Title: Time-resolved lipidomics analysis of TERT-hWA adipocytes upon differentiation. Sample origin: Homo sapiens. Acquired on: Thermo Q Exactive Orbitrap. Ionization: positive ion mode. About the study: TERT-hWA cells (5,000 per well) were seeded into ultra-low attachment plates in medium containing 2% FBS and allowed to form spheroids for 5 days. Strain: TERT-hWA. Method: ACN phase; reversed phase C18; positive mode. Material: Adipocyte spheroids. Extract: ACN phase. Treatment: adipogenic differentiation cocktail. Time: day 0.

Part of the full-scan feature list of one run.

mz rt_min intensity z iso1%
298.311 5.58 3.1e4 - -
253.216 5.58 3.1e4 - -
480.426 5.62 1.2e5 - -
252.181 5.62 4.2e4 - -
449.338 5.62 4.0e4 - -
604.790 5.62 3.7e4 - -
408.919 5.62 3.1e4 - -
290.867 5.67 1.5e5 - -
391.258 5.67 1.3e5 - -
426.842 5.67 1.3e5 - -
391.263 5.67 1.1e5 1 37
436.318 5.67 9.5e4 - -
413.295 5.67 6.5e4 - -
473.322 5.67 6.0e4 - -
391.319 5.67 5.0e4 - -
356.316 5.67 3.6e4 - -
321.206 5.67 3.4e4 - -
272.944 5.67 3.4e4 - -
453.861 5.67 3.4e4 - -
480.389 5.67 3.2e4 - -
310.311 5.71 1.3e5 - -
478.353 5.71 8.1e4 - -
547.411 5.71 5.7e4 - -
481.254 5.71 5.5e4 - -
413.289 5.71 5.1e4 - -
552.789 5.71 4.4e4 - -
348.238 5.71 3.9e4 - -
334.186 5.71 3.9e4 - -
357.300 5.71 3.7e4 - -
436.400 5.76 1.1e5 - -
461.309 5.76 4.6e4 - -
524.394 5.76 4.6e4 - -
620.776 5.76 4.2e4 - -
404.265 5.76 3.4e4 - -
336.238 5.76 3.3e4 - -
265.180 5.76 2.9e4 - -
472.436 5.80 1.4e5 - -
546.343 5.80 1.3e5 - -
458.421 5.80 8.6e4 - -
371.101 5.80 5.6e4 - -
507.369 5.80 4.0e4 - -
368.872 5.80 2.8e4 - -
444.405 5.85 8.0e4 - -
872.565 5.85 5.2e4 - -
766.779 5.90 4.4e4 - -
428.839 5.90 4.4e4 - -
420.369 5.94 1.1e5 - -
405.300 5.94 8.6e4 - -
568.325 5.94 6.8e4 - -
1131.618 5.94 4.7e4 - -
752.791 5.94 4.3e4 - -
492.885 5.94 4.0e4 - -
490.345 5.99 1.1e5 - -
871.561 5.99 7.8e4 - -
583.295 5.99 5.2e4 - -
374.839 5.99 3.8e4 - -
472.488 5.99 3.4e4 - -
1103.623 6.03 4.9e4 - -
301.900 6.03 4.7e4 - -
523.314 6.03 3.6e4 - -
257.137 6.03 3.4e4 - -
519.360 6.08 1.5e5 1 38
772.615 6.08 1.0e5 - -
427.282 6.08 5.2e4 - -
506.210 6.08 3.3e4 - -
266.139 6.08 2.6e4 - -
546.407 6.12 1.3e5 - -
518.376 6.12 9.3e4 - -
955.570 6.12 6.1e4 - -
592.403 6.12 5.6e4 - -
698.792 6.12 5.3e4 - -
491.349 6.12 3.9e4 - -
834.766 6.12 3.4e4 - -
702.536 6.12 3.0e4 - -
532.392 6.16 1.1e5 1 31
478.410 6.16 7.1e4 - -
844.795 6.16 3.1e4 - -
728.589 6.21 1.0e5 - -
831.575 6.21 6.2e4 1 69
541.451 6.21 3.3e4 - -
688.763 6.21 2.6e4 - -
522.311 6.26 1.0e5 - -
730.245 6.26 9.4e4 - -
376.342 6.26 3.6e4 - -
327.382 6.26 2.9e4 - -
962.635 6.30 1.6e5 1 65
967.591 6.30 1.2e5 1 61
350.822 6.30 3.1e4 - -
281.165 6.30 3.1e4 - -
280.248 6.30 2.6e4 - -
990.667 6.34 6.6e4 1 56
470.812 6.34 3.9e4 - -
309.284 6.34 3.8e4 - -
317.886 6.34 3.5e4 - -
328.248 6.34 3.0e4 - -
418.810 6.39 3.3e4 - -
468.891 6.39 3.1e4 - -
336.202 6.39 3.1e4 - -
640.536 6.43 8.3e4 - -
482.324 6.43 4.3e4 - -
886.770 6.43 3.0e4 - -
252.997 6.48 3.0e4 - -
434.385 6.48 2.8e4 - -
537.394 6.52 8.6e4 - -
672.778 6.52 2.9e4 - -
272.945 6.52 2.8e4 - -
596.510 6.57 7.0e4 - -
327.178 6.57 3.0e4 - -
604.450 6.61 1.2e5 - -
425.305 6.61 1.2e5 1 28
375.067 6.61 4.2e4 - -
777.813 6.61 3.5e4 - -
340.212 6.61 3.3e4 - -
352.103 6.61 2.9e4 - -
470.364 6.65 1.4e5 1 36
450.337 6.65 8.3e4 - -
271.227 6.65 3.3e4 - -
308.207 6.65 3.3e4 - -
606.788 6.65 3.2e4 - -
295.115 6.65 2.9e4 - -
552.484 6.70 7.5e4 - -
378.322 6.70 3.5e4 - -
313.236 6.70 3.2e4 - -
368.872 6.70 2.9e4 - -
634.448 6.74 1.1e5 - -
548.829 6.79 7.4e4 - -
330.228 6.79 2.9e4 - -
296.207 6.79 2.8e4 - -
471.288 6.83 1.3e5 1 33
326.342 6.83 1.0e5 - -
508.458 6.87 6.9e4 - -
708.821 6.87 5.8e4 - -
376.297 6.92 8.1e4 - -
616.816 6.92 5.9e4 - -
400.903 6.92 3.4e4 - -
317.136 6.92 2.5e4 - -
573.850 6.96 6.1e4 - -
702.537 6.96 3.5e4 - -
516.427 7.05 1.5e5 1 39
488.395 7.05 1.4e5 1 30
493.351 7.05 1.3e5 1 30
464.431 7.05 8.8e4 - -
369.888 7.05 7.7e4 - -
509.325 7.05 5.0e4 - -
292.212 7.05 3.2e4 - -
492.885 7.05 3.2e4 - -
319.224 7.05 3.0e4 - -
350.218 7.10 5.8e4 - -
318.228 7.10 5.7e4 - -
352.233 7.10 5.0e4 - -
312.253 7.10 4.6e4 - -
348.238 7.10 4.3e4 - -
392.265 7.10 3.6e4 - -
385.873 7.10 3.4e4 - -
320.243 7.10 3.4e4 - -
421.889 7.10 3.2e4 - -
453.861 7.10 3.1e4 - -
307.857 7.10 3.1e4 - -
294.192 7.10 2.9e4 - -
259.205 7.10 2.8e4 - -
346.032 7.10 2.8e4 - -
604.400 7.14 1.0e5 - -
445.331 7.14 3.4e4 - -
340.212 7.14 3.2e4 - -
580.229 7.18 1.4e5 1 54
448.400 7.18 5.0e4 - -
371.101 7.18 4.5e4 - -
332.243 7.18 3.8e4 - -
330.301 7.18 3.2e4 - -
582.863 7.18 2.7e4 - -
647.423 7.23 1.4e5 - -
710.491 7.23 1.0e5 - -
420.405 7.23 8.1e4 - -
626.845 7.23 6.6e4 - -
480.158 7.23 3.3e4 - -
340.358 7.23 3.3e4 - -
352.103 7.23 3.2e4 - -
344.207 7.23 3.1e4 - -
280.212 7.23 3.0e4 - -
1159.685 7.27 1.6e5 1 70
1138.757 7.27 9.5e4 1 90
1144.716 7.27 4.5e4 - -
640.834 7.32 7.5e4 - -
694.833 7.32 5.7e4 - -
393.288 7.32 4.7e4 - -
844.794 7.32 3.9e4 - -
495.834 7.32 3.6e4 - -
534.452 7.36 7.8e4 - -
288.956 7.36 3.5e4 - -
280.248 7.36 3.0e4 - -
358.332 7.36 2.8e4 - -
257.136 7.36 2.7e4 - -
548.468 7.41 1.1e5 1 40
520.437 7.41 1.0e5 1 36
776.807 7.41 4.4e4 - -
373.070 7.41 4.1e4 - -
257.100 7.41 3.5e4 - -
316.176 7.41 3.2e4 - -
364.810 7.41 3.0e4 - -
352.248 7.41 3.0e4 - -
469.364 7.41 2.9e4 - -
330.191 7.41 2.5e4 - -
534.395 7.45 1.1e5 1 53
510.356 7.45 7.9e4 - -
818.782 7.45 4.8e4 - -
326.254 7.45 2.8e4 - -
492.368 7.45 2.8e4 - -
915.669 7.50 1.6e5 1 59
859.607 7.50 1.1e5 1 63
562.817 7.50 8.4e4 1 41
630.805 7.50 7.2e4 - -
376.379 7.50 6.2e4 - -
537.167 7.50 3.2e4 - -
492.885 7.50 3.1e4 - -
476.905 7.54 2.7e4 - -
480.159 7.54 2.6e4 - -
571.379 7.59 6.8e4 - -
489.876 7.59 3.0e4 - -
259.205 7.59 2.8e4 - -
472.438 7.63 5.7e4 - -
427.847 7.63 3.4e4 - -
954.755 7.68 3.2e4 - -
486.798 7.68 2.9e4 - -
536.879 7.68 2.8e4 - -
271.190 7.68 2.7e4 - -
684.804 7.72 5.0e4 - -
752.523 7.72 4.1e4 - -
337.235 7.72 3.6e4 - -
830.809 7.72 2.9e4 - -
414.313 7.72 2.6e4 - -
587.374 7.77 1.0e5 - -
583.880 7.77 6.9e4 - -
307.190 7.77 4.5e4 - -
902.753 7.77 3.2e4 - -
255.121 7.77 3.1e4 - -
326.269 7.77 2.8e4 - -
896.798 7.81 6.2e4 - -
709.825 7.81 4.2e4 - -
325.199 7.81 3.7e4 - -
606.788 7.81 3.6e4 - -
317.136 7.81 2.8e4 - -
284.222 7.81 2.7e4 - -
504.859 7.85 1.3e5 - -
463.319 7.85 8.5e4 1 39
505.863 7.85 7.9e4 - -
514.876 7.85 4.2e4 - -
350.822 7.85 3.2e4 - -
381.342 7.85 2.9e4 - -
265.180 7.85 2.9e4 - -
332.916 7.90 4.1e4 - -
283.116 7.90 2.8e4 - -
381.189 7.90 2.6e4 - -
298.347 7.90 2.6e4 - -
499.319 7.94 1.4e5 1 29
589.390 7.94 1.4e5 - -
778.539 7.94 1.1e5 1 44
641.838 7.94 5.7e4 - -
719.855 7.94 4.2e4 - -
369.189 7.94 3.6e4 - -
272.945 7.94 3.2e4 - -
448.437 7.99 4.8e4 - -
400.234 7.99 3.1e4 - -
259.152 7.99 2.8e4 - -
283.973 7.99 2.6e4 - -
294.192 7.99 2.5e4 - -
260.150 8.03 3.6e4 - -
352.248 8.03 2.8e4 - -
297.168 8.03 2.6e4 - -
604.790 8.08 3.5e4 - -
672.779 8.08 3.1e4 - -
750.794 8.12 6.0e4 - -
273.139 8.12 3.9e4 - -
557.446 8.16 4.3e4 - -
886.769 8.16 3.5e4 - -
262.253 8.16 3.1e4 - -
281.136 8.16 2.6e4 - -
544.458 8.21 1.5e5 1 34
537.356 8.21 7.2e4 - -
638.442 8.21 4.3e4 - -
804.554 8.25 8.9e4 1 49
393.339 8.25 6.2e4 - -
302.233 8.25 3.9e4 - -
460.306 8.25 3.0e4 - -
974.815 8.25 2.9e4 - -
408.332 8.25 2.7e4 - -
497.259 8.25 2.7e4 - -
686.183 8.30 1.4e5 1 58
728.523 8.30 4.2e4 - -
820.779 8.30 3.1e4 - -
654.248 8.34 1.4e5 1 61
614.819 8.34 9.5e4 - -
906.827 8.34 5.3e4 - -
269.074 8.34 5.0e4 - -
445.335 8.34 4.4e4 - -
483.291 8.34 4.4e4 - -
352.103 8.34 3.1e4 - -
365.346 8.34 2.8e4 - -
271.153 8.34 2.6e4 - -
838.839 8.39 8.4e4 - -
497.361 8.39 5.6e4 - -
258.170 8.39 4.4e4 - -
766.540 8.39 3.0e4 - -
476.906 8.39 2.9e4 - -
281.165 8.39 2.9e4 - -
446.888 8.43 5.6e4 - -
344.207 8.43 3.3e4 - -
439.872 8.43 2.8e4 - -
852.560 8.47 1.0e5 - -
830.575 8.47 9.4e4 1 51
475.379 8.47 4.7e4 - -
336.202 8.47 3.4e4 - -
576.466 8.52 1.2e5 - -
678.507 8.52 5.9e4 1 47
499.905 8.52 4.9e4 - -
310.913 8.52 3.8e4 - -
792.555 8.52 3.3e4 - -
326.269 8.52 3.0e4 - -
754.539 8.57 1.0e5 1 42
724.508 8.57 9.8e4 1 57
569.386 8.57 6.9e4 - -
679.450 8.57 6.4e4 - -
696.476 8.57 4.5e4 - -
538.800 8.57 4.0e4 - -
327.382 8.57 3.0e4 - -
672.778 8.57 2.9e4 - -
309.168 8.57 2.9e4 - -
272.945 8.57 2.7e4 - -
295.943 8.57 2.5e4 - -
651.867 8.61 5.3e4 - -
350.987 8.61 4.4e4 - -
777.813 8.61 3.3e4 - -
802.598 8.61 3.2e4 - -
830.808 8.61 3.1e4 - -
283.116 8.61 2.8e4 - -
856.586 8.65 4.7e4 - -
330.264 8.65 3.7e4 - -
635.879 8.65 3.4e4 - -
358.332 8.70 2.7e4 - -
787.620 8.75 1.3e5 1 34
874.558 8.75 1.0e5 1 52
990.488 8.75 8.6e4 - -
844.484 8.75 7.3e4 - -
404.410 8.75 4.5e4 - -
723.542 8.75 4.3e4 - -
390.249 8.75 4.2e4 - -
309.284 8.75 3.5e4 - -
322.295 8.75 3.4e4 - -
399.250 8.75 3.1e4 - -
292.212 8.75 3.0e4 - -
922.500 8.79 1.0e5 - -
777.539 8.79 5.6e4 1 68
763.538 8.79 5.4e4 - -
404.265 8.79 3.9e4 - -
294.192 8.79 3.3e4 - -
332.243 8.83 3.4e4 - -
546.344 8.83 3.2e4 - -
460.306 8.83 2.8e4 - -
257.137 8.88 3.5e4 - -
330.228 8.88 3.0e4 - -
385.873 8.88 2.9e4 - -
276.879 8.92 4.0e4 - -
311.184 8.92 3.2e4 - -
526.532 8.92 3.1e4 - -
262.253 8.92 2.8e4 - -
481.473 8.97 6.5e4 - -
378.322 8.97 2.8e4 - -
677.560 9.01 5.2e4 - -
427.847 9.01 3.3e4 - -
844.795 9.01 2.9e4 - -
252.181 9.01 2.8e4 - -
802.537 9.06 6.2e4 - -
499.289 9.06 4.6e4 - -
297.131 9.06 3.3e4 - -
468.816 9.06 3.1e4 - -
484.801 9.06 2.8e4 - -
793.540 9.10 6.0e4 - -
264.929 9.10 5.8e4 - -
828.552 9.10 5.5e4 1 61
803.543 9.10 5.2e4 - -
880.592 9.10 5.1e4 - -
762.821 9.10 4.1e4 - -
964.786 9.10 3.9e4 - -
604.790 9.10 2.7e4 - -
286.165 9.10 2.6e4 - -
431.238 9.14 3.4e4 - -
400.233 9.14 3.3e4 - -
309.131 9.14 3.3e4 - -
332.999 9.14 3.1e4 - -
692.523 9.19 7.9e4 1 45
283.152 9.19 5.1e4 - -
312.326 9.19 2.8e4 - -
887.565 9.23 1.5e5 1 56
768.555 9.23 8.9e4 1 59
629.372 9.23 4.9e4 - -
836.545 9.23 4.2e4 - -
385.154 9.23 4.2e4 - -
652.450 9.28 6.8e4 - -
930.608 9.28 5.7e4 - -
468.891 9.28 4.0e4 - -
317.886 9.28 2.7e4 - -
